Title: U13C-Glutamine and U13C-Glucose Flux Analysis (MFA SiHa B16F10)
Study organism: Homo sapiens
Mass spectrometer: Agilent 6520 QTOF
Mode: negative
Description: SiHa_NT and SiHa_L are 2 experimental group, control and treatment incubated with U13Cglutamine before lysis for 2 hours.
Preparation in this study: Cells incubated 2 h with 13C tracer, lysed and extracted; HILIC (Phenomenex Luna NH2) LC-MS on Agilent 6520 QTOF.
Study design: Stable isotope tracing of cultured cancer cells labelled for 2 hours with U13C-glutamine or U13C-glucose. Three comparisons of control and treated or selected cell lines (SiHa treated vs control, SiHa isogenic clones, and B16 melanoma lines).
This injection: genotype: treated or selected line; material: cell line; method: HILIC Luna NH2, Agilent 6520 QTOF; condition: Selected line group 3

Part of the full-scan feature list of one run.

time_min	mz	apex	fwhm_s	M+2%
17.84	280.035	2.0e3	18	-
17.84	370.849	1.9e3	36	-
17.84	326.843	1.1e3	26	-
17.86	157.123	1.4e3	60	-
17.86	740.187	1.2e3	24	-
17.87	332.866	1.6e3	11	-
17.89	230.860	3.6e3	82	-
17.89	254.960	2.0e3	51	-
17.89	249.016	1.9e3	15	-
17.89	307.082	1.6e3	9	-
17.89	317.977	1.5e3	21	-
17.91	585.049	1.8e3	20	-
17.91	285.047	1.8e3	35	-
17.91	416.269	1.7e3	191	-
17.92	271.883	1.7e3	15	-
17.94	150.943	2.0e3	6	-
17.94	275.013	1.9e3	18	-
17.94	579.028	1.9e3	20	-
17.99	402.995	1.4e3	21	-
18.02	447.275	1.2e3	69	-
18.04	312.978	1.5e3	24	-
18.06	156.988	3.2e3	152	-
18.06	742.068	2.5e3	19	-
18.06	98.953	1.9e3	167	-
18.06	368.806	1.6e3	6	-
18.06	780.028	1.4e3	22	-
18.09	205.037	1.8e3	24	-
18.11	111.010	4.1e3	19	-
18.11	310.894	3.7e3	6	-
18.11	177.035	1.8e3	15	-
18.12	113.017	3.8e3	20	-
18.12	114.020	3.2e3	19	-
18.12	115.024	2.8e3	17	-
18.12	116.027	1.4e3	14	-
18.14	330.900	2.8e3	7	-
18.14	112.013	2.7e3	20	-
18.14	294.993	2.2e3	21	-
18.14	230.983	2.1e3	16	-
18.14	296.999	1.8e3	12	-
18.14	228.976	1.7e3	16	-
18.19	150.945	2.8e3	54	-
18.19	130.024	1.2e3	22	-
18.19	131.027	1.2e3	16	-
18.21	129.020	1.8e3	26	-
18.21	338.898	1.4e3	9	-
18.22	233.042	1.3e3	8	-
18.22	193.904	1.2e3	30	-
18.24	330.887	2.5e3	15	-
18.24	368.807	1.6e3	12	-
18.24	276.862	1.5e3	8	-
18.24	255.236	1.3e3	13	-
18.26	308.885	2.3e3	79	-
18.26	249.017	2.0e3	17	-
18.26	177.040	1.6e3	8	-
18.26	432.263	1.1e3	66	-
18.29	250.871	1.7e3	55	-
18.29	177.035	1.5e3	11	-
18.29	170.893	1.4e3	65	-
18.31	187.996	4.6e3	22	-
18.31	192.067	1.6e3	17	-
18.31	209.979	1.2e3	20	-
18.32	174.059	2.2e3	170	-
18.34	134.935	1.7e3	108	-
18.34	430.816	1.3e3	14	-
18.34	350.841	1.1e3	10	-
18.36	225.952	3.0e3	18	-
18.36	196.909	2.3e3	9	-
18.36	238.862	1.2e3	28	-
18.37	272.880	3.2e3	12	-
18.37	190.900	2.5e3	157	-
18.37	370.854	2.2e3	14	-
18.37	233.045	1.6e3	9	-
18.39	192.951	2.8e3	11	-
18.39	276.860	1.8e3	46	-
18.44	211.914	2.1e3	71	-
18.44	983.009	1.4e3	7	-
18.44	326.841	1.2e3	24	-
18.44	478.090	1.2e3	21	-
18.46	214.910	3.4e3	16	-
18.46	312.987	1.2e3	17	-
18.47	374.851	1.4e3	15	-
18.47	475.304	1.2e3	43	-
18.49	332.859	2.0e3	58	-
18.49	307.081	1.6e3	25	-
18.49	354.845	1.3e3	33	-
18.51	439.967	2.4e3	21	-
18.52	219.564	2.2e3	20	-
18.54	352.854	2.4e3	8	-
18.54	351.952	1.6e3	27	-
18.54	220.065	1.4e3	19	-
18.56	249.021	1.7e3	9	-
18.56	211.916	1.5e3	15	-
18.57	150.945	2.7e3	137	-
18.57	257.925	1.6e3	31	-
18.57	230.909	1.6e3	58	-
18.59	196.995	2.1e3	138	-
18.61	272.878	3.4e3	16	-
18.61	313.995	3.1e3	31	-
18.61	330.898	3.0e3	19	-
18.61	216.019	1.7e3	27	-
